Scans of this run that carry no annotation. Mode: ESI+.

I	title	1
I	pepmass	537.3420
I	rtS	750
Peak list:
537.3396  1.00
150.0298  0.02
255.0354  0.02
535.2621  0.01
201.8608  0.01
363.7964  0.01
197.9779  0.01
235.8535  0.01
535.3349  0.01
381.7927  0.01
299.1737  0.01
333.1831  0.01
223.0481  0.01
262.7995  0.01
186.0782  0.01
307.0307  0.01
377.1991  0.01
426.2322  0.01
$$$$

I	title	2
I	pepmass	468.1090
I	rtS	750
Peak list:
172.1154  1.00
286.0332  0.07
219.0198  0.06
173.1183  0.04
215.0041  0.04
205.0063  0.03
300.0476  0.03
232.0404  0.03
167.0279  0.02
263.0352  0.02
466.1172  0.02
$$$$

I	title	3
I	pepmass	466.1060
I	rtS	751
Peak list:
172.1132  1.00
247.0493  0.59
219.0210  0.55
466.1117  0.55
205.0087  0.52
464.3045  0.49
173.1183  0.39
214.9977  0.37
206.0122  0.36
220.0241  0.32
231.0436  0.32
229.0435  0.27
263.0272  0.27
215.0162  0.26
178.9918  0.24
189.9794  0.24
264.0262  0.22
290.0363  0.21
$$$$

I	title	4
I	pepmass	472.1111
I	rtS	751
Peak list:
172.1157  1.00
173.1183  0.12
174.1116  0.04
286.0335  0.03
470.3859  0.02
$$$$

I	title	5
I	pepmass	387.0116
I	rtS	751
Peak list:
385.2918  1.00
201.9440  0.18
172.1144  0.13
211.9367  0.07
213.9313  0.04
203.9346  0.04
318.2406  0.03
294.3107  0.03
215.9736  0.03
217.9567  0.02
201.9788  0.02
385.1993  0.02
216.9662  0.02
$$$$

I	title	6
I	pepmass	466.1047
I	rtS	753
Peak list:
172.1157  1.00
464.3037  0.47
219.0204  0.45
214.9991  0.33
466.1086  0.28
205.0111  0.26
229.0359  0.25
221.0148  0.25
247.0483  0.24
233.0380  0.24
356.1955  0.20
464.4194  0.18
297.0565  0.18
159.9565  0.17
257.1075  0.16
216.9879  0.15
433.2037  0.15
463.3131  0.15
$$$$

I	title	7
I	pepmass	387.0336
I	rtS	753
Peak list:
385.2902  1.00
172.1153  0.12
201.9427  0.11
211.9373  0.04
203.9406  0.03
215.9571  0.03
204.0909  0.03
213.9404  0.03
$$$$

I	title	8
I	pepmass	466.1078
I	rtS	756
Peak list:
172.1157  1.00
466.1067  0.32
356.1754  0.30
221.0217  0.28
219.0277  0.25
205.0035  0.18
281.0432  0.17
207.0168  0.15
247.0521  0.15
464.3415  0.13
217.0023  0.13
195.0614  0.12
206.0098  0.12
229.0137  0.11
215.0070  0.11
229.0424  0.11
464.3034  0.10
463.3267  0.10
$$$$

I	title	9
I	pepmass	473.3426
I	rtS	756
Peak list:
473.3426  1.00
172.1160  0.91
173.1187  0.13
174.1121  0.06
286.0377  0.02
471.3596  0.02
288.0388  0.02
471.1284  0.02
471.1131  0.02
$$$$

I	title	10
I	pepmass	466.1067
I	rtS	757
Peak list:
172.1152  1.00
466.1123  0.50
219.0177  0.40
464.3047  0.35
229.0557  0.27
215.0016  0.24
218.9842  0.23
205.0107  0.18
260.0126  0.14
207.0010  0.14
231.0185  0.13
263.0302  0.13
159.0134  0.12
161.0142  0.12
144.9191  0.12
229.0159  0.12
208.0132  0.11
265.0644  0.11
$$$$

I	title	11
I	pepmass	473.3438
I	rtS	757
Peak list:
473.3433  1.00
172.1159  0.94
173.1201  0.10
174.1180  0.05
471.1124  0.03
471.4012  0.03
471.3599  0.02
286.0350  0.02
268.0440  0.02
$$$$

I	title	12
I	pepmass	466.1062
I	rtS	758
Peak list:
172.1175  1.00
466.1107  0.82
215.0045  0.61
205.0028  0.52
464.2999  0.43
221.0211  0.36
219.0192  0.30
247.0565  0.27
263.0309  0.25
265.0237  0.24
232.0373  0.24
357.1872  0.23
229.0264  0.22
233.0373  0.21
206.0089  0.20
281.0375  0.19
433.1117  0.18
214.1019  0.17
$$$$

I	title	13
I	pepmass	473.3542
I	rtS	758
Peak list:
172.1158  1.00
173.1194  0.16
174.1109  0.05
471.1104  0.04
286.0373  0.04
471.3868  0.03
471.3499  0.02
$$$$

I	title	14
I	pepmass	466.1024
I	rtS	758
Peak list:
172.1135  1.00
219.0208  0.91
205.0058  0.61
281.0407  0.40
229.0453  0.39
464.3227  0.31
263.0335  0.30
233.0331  0.28
464.2953  0.28
221.0180  0.27
215.0027  0.27
313.1182  0.26
207.0003  0.24
229.0130  0.21
231.0295  0.20
187.0040  0.19
216.9953  0.18
149.1327  0.16
$$$$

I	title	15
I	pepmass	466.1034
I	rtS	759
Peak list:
466.1095  1.00
172.1190  0.10
219.0241  0.08
464.2912  0.06
217.0027  0.06
229.0180  0.05
205.0170  0.04
173.1185  0.04
207.0014  0.04
233.0387  0.04
206.0090  0.04
451.3489  0.04
464.3899  0.03
201.0070  0.03
203.9973  0.03
221.0180  0.03
145.0090  0.03
176.9723  0.03
$$$$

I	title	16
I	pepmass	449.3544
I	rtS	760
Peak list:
449.3515  1.00
337.2347  0.12
337.1560  0.07
215.0923  0.06
447.3003  0.06
156.0800  0.06
186.0893  0.05
199.0964  0.05
318.3199  0.04
167.0353  0.04
447.2426  0.03
197.0650  0.03
187.0970  0.03
201.0824  0.03
154.1227  0.03
346.2006  0.02
372.3079  0.02
389.2238  0.02
$$$$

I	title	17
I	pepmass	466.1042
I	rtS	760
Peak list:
172.1143  1.00
219.0233  0.60
205.0079  0.53
229.0434  0.38
215.0036  0.33
206.9992  0.28
247.0537  0.21
221.0149  0.20
263.0311  0.17
464.3214  0.16
281.0420  0.16
173.1188  0.15
261.0645  0.14
313.1173  0.13
231.0346  0.13
147.0205  0.12
433.1450  0.12
217.0097  0.11
$$$$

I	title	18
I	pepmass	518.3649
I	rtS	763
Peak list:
516.3938  1.00
366.1308  0.65
332.1481  0.56
297.9275  0.42
476.2584  0.32
$$$$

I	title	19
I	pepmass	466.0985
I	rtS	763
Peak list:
172.1184  1.00
205.0069  0.76
466.1038  0.53
221.0248  0.30
219.0152  0.29
214.9998  0.27
229.0452  0.27
231.0423  0.26
281.0536  0.26
247.0518  0.26
229.0230  0.23
263.0390  0.23
233.0380  0.18
207.0098  0.18
219.0407  0.17
172.9518  0.17
235.0320  0.16
231.0134  0.15
$$$$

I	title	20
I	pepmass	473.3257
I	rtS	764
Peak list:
172.1157  1.00
173.1188  0.16
174.1138  0.07
471.1060  0.05
286.0348  0.03
471.3648  0.03
288.0334  0.02
$$$$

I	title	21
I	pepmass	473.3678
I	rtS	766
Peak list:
172.1156  1.00
173.1191  0.13
174.1124  0.05
471.3632  0.03
471.1064  0.03
286.0331  0.02
$$$$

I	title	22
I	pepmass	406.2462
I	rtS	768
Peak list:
293.1360  1.00
196.1132  0.83
172.1120  0.48
165.0724  0.37
294.1291  0.33
180.0875  0.31
156.0900  0.27
194.0919  0.27
404.2367  0.26
404.2812  0.26
363.2336  0.26
168.0239  0.21
171.0685  0.21
187.0196  0.20
155.0724  0.20
200.9307  0.20
200.1077  0.19
322.1531  0.19
$$$$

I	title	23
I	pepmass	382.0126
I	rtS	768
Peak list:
178.9372  1.00
180.9344  0.73
144.9496  0.58
173.9684  0.40
210.9842  0.39
198.9468  0.36
145.9514  0.34
164.9820  0.30
236.0841  0.29
207.0346  0.25
170.1017  0.23
180.0277  0.23
182.0427  0.23
188.9762  0.23
209.9615  0.22
231.0245  0.22
149.1290  0.21
277.1325  0.21
$$$$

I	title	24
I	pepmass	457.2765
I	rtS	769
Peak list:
457.2750  1.00
455.3548  0.12
315.1315  0.06
455.3216  0.06
200.1964  0.05
161.0804  0.04
185.1424  0.04
$$$$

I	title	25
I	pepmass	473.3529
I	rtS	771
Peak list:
172.1158  1.00
173.1197  0.13
471.1114  0.05
174.1129  0.05
471.3506  0.03
$$$$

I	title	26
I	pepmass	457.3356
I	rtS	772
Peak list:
455.3304  1.00
455.2029  0.95
455.4167  0.51
455.3682  0.50
293.1769  0.46
229.1429  0.46
200.0353  0.45
241.1879  0.44
$$$$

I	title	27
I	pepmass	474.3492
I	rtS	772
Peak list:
172.1160  1.00
474.3475  0.53
173.1192  0.19
174.1103  0.09
288.0321  0.04
$$$$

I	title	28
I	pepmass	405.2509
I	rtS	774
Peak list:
293.1328  1.00
178.0779  0.65
196.1061  0.49
155.0657  0.37
174.9740  0.26
403.2295  0.26
348.1990  0.22
403.3249  0.21
347.1859  0.21
180.0747  0.19
273.1823  0.19
294.1541  0.18
173.0770  0.17
153.0529  0.17
391.2268  0.16
185.0360  0.16
231.0943  0.16
152.0600  0.15
$$$$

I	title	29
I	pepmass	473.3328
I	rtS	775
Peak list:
172.1157  1.00
173.1192  0.18
471.3677  0.05
286.0326  0.04
174.1089  0.04
471.1165  0.04
$$$$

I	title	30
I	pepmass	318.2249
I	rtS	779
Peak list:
316.2230  1.00
175.1480  0.12
$$$$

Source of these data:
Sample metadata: run type: blank
Study: 20200311 Pseudomonas psychrophila sp JB418 MS2
